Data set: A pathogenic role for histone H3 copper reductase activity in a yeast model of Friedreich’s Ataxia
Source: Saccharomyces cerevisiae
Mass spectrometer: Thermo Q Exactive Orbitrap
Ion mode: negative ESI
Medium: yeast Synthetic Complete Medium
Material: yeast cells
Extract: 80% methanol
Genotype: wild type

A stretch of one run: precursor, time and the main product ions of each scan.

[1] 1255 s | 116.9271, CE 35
strong (>30%): 116.9271
medium (5-30%): 99.9243 60.9917
weak (<5%): 73.0280 72.9683 100.9244 74.0233 72.0076

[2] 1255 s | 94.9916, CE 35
strong (>30%): 94.9915 76.9685

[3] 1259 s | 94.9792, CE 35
strong (>30%): 94.9792 76.9685

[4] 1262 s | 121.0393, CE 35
strong (>30%): 94.9916
medium (5-30%): 121.0393 94.0284

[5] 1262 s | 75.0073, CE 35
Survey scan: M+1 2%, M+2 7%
strong (>30%): 75.0073
medium (5-30%): 72.9918
weak (<5%): 63.0256 65.0079 73.0866 52.3512

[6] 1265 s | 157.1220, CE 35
strong (>30%): 90.9699 157.1221
medium (5-30%): 74.9922 113.0595 78.9575

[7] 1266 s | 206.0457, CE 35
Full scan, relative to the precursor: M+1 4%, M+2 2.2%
strong (>30%): 166.0531
weak (<5%): 79.9558

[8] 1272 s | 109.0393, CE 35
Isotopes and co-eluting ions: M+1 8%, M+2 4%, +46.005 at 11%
strong (>30%): 68.0127 88.9151 85.9124 57.6444 53.8049 58.4771

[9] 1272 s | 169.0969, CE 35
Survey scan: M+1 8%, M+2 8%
strong (>30%): 169.0969
medium (5-30%): 71.0124 142.1225
weak (<5%): 94.9917 125.0963

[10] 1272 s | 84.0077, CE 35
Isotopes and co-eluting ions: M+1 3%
strong (>30%): 69.0236 74.9111 74.0151 51.3459

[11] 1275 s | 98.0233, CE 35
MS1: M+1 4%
strong (>30%): 98.0232
weak (<5%): 70.0284 68.9942 60.9919

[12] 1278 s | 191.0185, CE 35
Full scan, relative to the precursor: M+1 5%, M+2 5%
strong (>30%): 111.0073 87.0074
medium (5-30%): 85.0279 164.9379 168.9598 129.0177
weak (<5%): 146.8793 62.9977

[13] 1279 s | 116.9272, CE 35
strong (>30%): 116.9271
medium (5-30%): 99.9243 60.9917 73.0281
weak (<5%): 72.9683 72.0075 74.0233 100.9244

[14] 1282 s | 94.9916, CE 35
strong (>30%): 94.9915 76.9685

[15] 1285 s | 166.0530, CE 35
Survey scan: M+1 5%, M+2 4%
strong (>30%): 166.0529 79.9558
weak (<5%): 68.9942 80.9637

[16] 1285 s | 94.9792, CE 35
strong (>30%): 94.9792 76.9685

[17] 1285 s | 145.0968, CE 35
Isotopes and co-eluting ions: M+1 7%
strong (>30%): 145.0968
medium (5-30%): 56.9944 102.0545 128.0338
weak (<5%): 101.0702 127.0499 74.0232 101.0593 100.9839 83.0485 60.9916 118.0394 59.0775

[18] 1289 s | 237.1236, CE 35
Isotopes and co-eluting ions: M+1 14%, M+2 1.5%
strong (>30%): 166.0530 237.1237
medium (5-30%): 193.1336
weak (<5%): 79.9560

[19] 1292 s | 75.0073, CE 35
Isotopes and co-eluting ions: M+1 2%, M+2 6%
strong (>30%): 75.0073
weak (<5%): 72.9915 67.2140 63.8971 59.8554 63.7075 51.5577

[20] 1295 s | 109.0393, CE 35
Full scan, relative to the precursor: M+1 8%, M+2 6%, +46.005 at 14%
strong (>30%): 68.0127 93.8724 67.0286 70.0722

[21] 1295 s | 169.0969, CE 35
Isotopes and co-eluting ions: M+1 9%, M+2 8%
strong (>30%): 169.0969
medium (5-30%): 71.0123 94.9917
weak (<5%): 142.1224 73.0154

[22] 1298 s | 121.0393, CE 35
strong (>30%): 94.9915
medium (5-30%): 121.0390 94.0281
weak (<5%): 93.0332

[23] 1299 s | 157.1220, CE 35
strong (>30%): 90.9699 157.1221
medium (5-30%): 113.0597 74.9924 78.9575
weak (<5%): 116.9270

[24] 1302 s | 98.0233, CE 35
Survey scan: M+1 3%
strong (>30%): 98.0232
medium (5-30%): 70.0283
weak (<5%): 68.9942 60.9916 85.0002 57.0365

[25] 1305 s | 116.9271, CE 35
strong (>30%): 116.9271
medium (5-30%): 99.9243 73.0281 60.9917
weak (<5%): 72.9683 74.0233 100.9244

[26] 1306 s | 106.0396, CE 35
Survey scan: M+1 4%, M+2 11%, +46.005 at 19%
strong (>30%): 106.0396
medium (5-30%): 65.0131 64.0178

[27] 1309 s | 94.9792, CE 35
strong (>30%): 94.9792 76.9686

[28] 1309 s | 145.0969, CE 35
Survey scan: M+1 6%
strong (>30%): 145.0968
medium (5-30%): 102.0546 56.9944 128.0339
weak (<5%): 101.0704 74.0232 60.9917 127.0496 118.0396 100.9842 101.0594 84.0441 83.0487 86.0236 142.1386 70.0282

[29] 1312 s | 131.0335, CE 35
strong (>30%): 88.0390 115.0026
medium (5-30%): 68.9943 91.0286 81.0444 112.9847

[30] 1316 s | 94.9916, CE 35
strong (>30%): 94.9915 76.9685

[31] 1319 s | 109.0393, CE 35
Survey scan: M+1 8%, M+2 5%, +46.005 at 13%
strong (>30%): 68.0127 78.4208 82.6829 100.3185 65.0032 84.2309 59.3040 78.6792 58.1403 55.9332

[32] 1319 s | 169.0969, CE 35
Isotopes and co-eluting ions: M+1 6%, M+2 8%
strong (>30%): 169.0969
medium (5-30%): 94.9915 71.0121 142.1222
weak (<5%): 139.1756 54.9155 126.0535 81.9366

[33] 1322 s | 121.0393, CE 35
strong (>30%): 94.9916
medium (5-30%): 121.0390 94.0282
weak (<5%): 93.0331

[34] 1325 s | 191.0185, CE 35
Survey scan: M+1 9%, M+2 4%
strong (>30%): 111.0073 87.0072
medium (5-30%): 85.0280 164.9380 168.9595 57.0332 151.1366

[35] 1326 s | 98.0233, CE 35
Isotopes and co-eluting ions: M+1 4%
strong (>30%): 98.0232
weak (<5%): 70.0283 68.9943 60.9916

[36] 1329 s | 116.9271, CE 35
strong (>30%): 116.9271
medium (5-30%): 99.9243 73.0280 60.9917
weak (<5%): 72.9682 74.0232 99.0070 100.9244 72.0076 90.0084

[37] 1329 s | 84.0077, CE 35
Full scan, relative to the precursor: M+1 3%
strong (>30%): 84.0078 64.6272

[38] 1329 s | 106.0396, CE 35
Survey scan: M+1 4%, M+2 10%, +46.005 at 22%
strong (>30%): 106.0396
medium (5-30%): 65.0131 65.9969 70.9895

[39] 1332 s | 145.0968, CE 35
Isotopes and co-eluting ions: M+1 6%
strong (>30%): 145.0968
medium (5-30%): 56.9944 102.0545 128.0337 101.0705
weak (<5%): 127.0498 100.9841 101.0593 83.0486 74.0231 118.0397 109.0394 84.0438 99.0799 106.0322 54.9443 74.1034 63.9898

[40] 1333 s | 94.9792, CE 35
strong (>30%): 94.9791 76.9685

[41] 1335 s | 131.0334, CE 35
strong (>30%): 88.0389 91.0288 115.0022 67.0287
medium (5-30%): 68.9943 71.0122 71.9948

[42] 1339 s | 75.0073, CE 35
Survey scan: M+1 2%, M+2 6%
strong (>30%): 75.0073
weak (<5%): 72.9917

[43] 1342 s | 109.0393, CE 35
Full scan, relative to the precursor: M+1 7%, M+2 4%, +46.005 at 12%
strong (>30%): 68.0128 67.0286 100.4043 102.7087 53.2833

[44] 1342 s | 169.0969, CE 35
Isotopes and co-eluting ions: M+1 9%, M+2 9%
strong (>30%): 169.0971
medium (5-30%): 94.9914 71.0122
weak (<5%): 142.1228 125.0966 131.9362

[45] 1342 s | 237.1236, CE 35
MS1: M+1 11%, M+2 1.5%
strong (>30%): 166.0530 237.1238
medium (5-30%): 193.1333

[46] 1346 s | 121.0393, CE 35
strong (>30%): 94.9916
medium (5-30%): 121.0393 94.0284

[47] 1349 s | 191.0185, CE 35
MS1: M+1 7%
strong (>30%): 111.0073 87.0072
medium (5-30%): 85.0280 164.9384 168.9604 86.0988 68.9230 50.9995
weak (<5%): 62.0729

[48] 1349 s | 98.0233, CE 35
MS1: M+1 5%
strong (>30%): 98.0233
weak (<5%): 70.0283 68.9942 60.9916 84.0971

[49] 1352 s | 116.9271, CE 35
strong (>30%): 116.9271
medium (5-30%): 99.9243 73.0280 60.9917
weak (<5%): 72.9682 100.9244 74.0232 99.0072 72.0077

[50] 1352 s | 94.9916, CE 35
strong (>30%): 94.9915 76.9685

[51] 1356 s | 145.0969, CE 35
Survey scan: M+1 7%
strong (>30%): 145.0968
medium (5-30%): 102.0546 56.9944 128.0339
weak (<5%): 101.0705 100.9841 74.0235 101.0592 83.0486 84.0440 118.0392 60.9916

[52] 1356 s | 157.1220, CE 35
strong (>30%): 90.9699 157.1221
medium (5-30%): 113.0593 74.9922 78.9575

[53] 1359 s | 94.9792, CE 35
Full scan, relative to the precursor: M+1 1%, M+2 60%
strong (>30%): 94.9792 76.9686

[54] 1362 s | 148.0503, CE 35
strong (>30%): 74.9924
medium (5-30%): 91.9300 122.0350 90.9327 73.0986

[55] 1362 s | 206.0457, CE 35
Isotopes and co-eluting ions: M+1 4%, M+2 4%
strong (>30%): 166.0530
medium (5-30%): 79.9558

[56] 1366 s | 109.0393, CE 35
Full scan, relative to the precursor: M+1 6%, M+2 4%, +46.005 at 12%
strong (>30%): 68.0131 65.9975 104.8630 91.0150

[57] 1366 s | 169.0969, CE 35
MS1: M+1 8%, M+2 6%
strong (>30%): 169.0969
medium (5-30%): 71.0124 94.9917
weak (<5%): 125.0959 150.9364 68.0819

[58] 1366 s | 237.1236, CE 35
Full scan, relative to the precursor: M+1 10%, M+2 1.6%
strong (>30%): 166.0530 237.1238
medium (5-30%): 193.1343

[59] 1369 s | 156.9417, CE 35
strong (>30%): 90.9699
medium (5-30%): 74.9924 113.0594 156.9428 130.0393

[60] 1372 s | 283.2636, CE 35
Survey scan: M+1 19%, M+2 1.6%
strong (>30%): 283.2636
weak (<5%): 283.3288 283.2122 283.1487
